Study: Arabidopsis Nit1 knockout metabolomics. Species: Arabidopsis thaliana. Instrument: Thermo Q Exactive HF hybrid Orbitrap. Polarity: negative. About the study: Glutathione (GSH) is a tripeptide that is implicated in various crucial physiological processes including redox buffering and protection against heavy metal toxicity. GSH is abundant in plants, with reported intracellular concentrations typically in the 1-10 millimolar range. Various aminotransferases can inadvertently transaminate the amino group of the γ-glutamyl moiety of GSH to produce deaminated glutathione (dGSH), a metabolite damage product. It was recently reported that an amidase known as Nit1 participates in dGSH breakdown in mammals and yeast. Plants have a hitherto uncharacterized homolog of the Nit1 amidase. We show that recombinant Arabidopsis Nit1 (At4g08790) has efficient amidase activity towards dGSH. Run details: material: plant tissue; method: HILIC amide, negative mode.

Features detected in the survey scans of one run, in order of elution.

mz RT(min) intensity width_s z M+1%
190.9279 0.02 1.3e7 3 1 3
146.9377 0.02 1.1e7 3 1 2
100.9325 0.64 5.9e6 24 - -
90.0086 0.76 7.1e6 3 1 5
94.0035 0.84 6.8e6 2 1 3
93.0082 0.88 5.7e6 2 1 5
163.0253 0.92 5.7e6 3 1 6
104.0243 0.94 1.2e7 2 1 6
91.0289 0.94 5.5e6 2 1 7
100.9325 0.95 6.6e6 16 1 0
135.9700 1.01 2.3e7 2 1 2
293.1796 1.01 5.8e6 2 1 14
126.9040 1.02 3.6e7 2 - -
222.9372 1.02 1.3e7 2 1 4
68.0129 1.03 1.2e7 1 1 4
160.0396 1.03 1.0e7 2 1 9
265.1481 1.04 1.3e7 2 1 12
144.0445 1.04 7.0e6 2 1 9
287.8363 1.06 1.3e7 2 1 4
157.9001 1.06 1.2e7 2 1 1
199.8807 1.06 8.2e6 2 - -
321.9378 1.06 4.6e6 2 1 7
229.8607 1.06 4.3e6 2 - -
426.9682 1.09 1.0e7 2 1 9
100.9325 1.11 6.9e6 9 - -
61.9870 1.11 4.5e6 3 - -
263.0160 1.16 7.3e6 2 1 8
173.0085 1.16 7.1e6 2 1 7
117.0182 1.16 6.3e6 2 - -
235.9967 1.16 6.1e6 2 1 8
138.0187 1.17 5.4e6 2 1 6
122.0237 1.18 7.0e6 2 1 8
339.2002 1.19 5.3e6 2 1 22
126.9039 1.23 3.5e8 2 - -
271.8442 1.23 3.8e7 2 - -
226.8301 1.23 8.3e6 2 - -
254.8175 1.23 8.2e6 2 - -
299.8754 1.23 6.1e6 2 - -
311.1690 1.23 1.3e7 2 1 18
325.1846 1.23 8.4e6 4 1 19
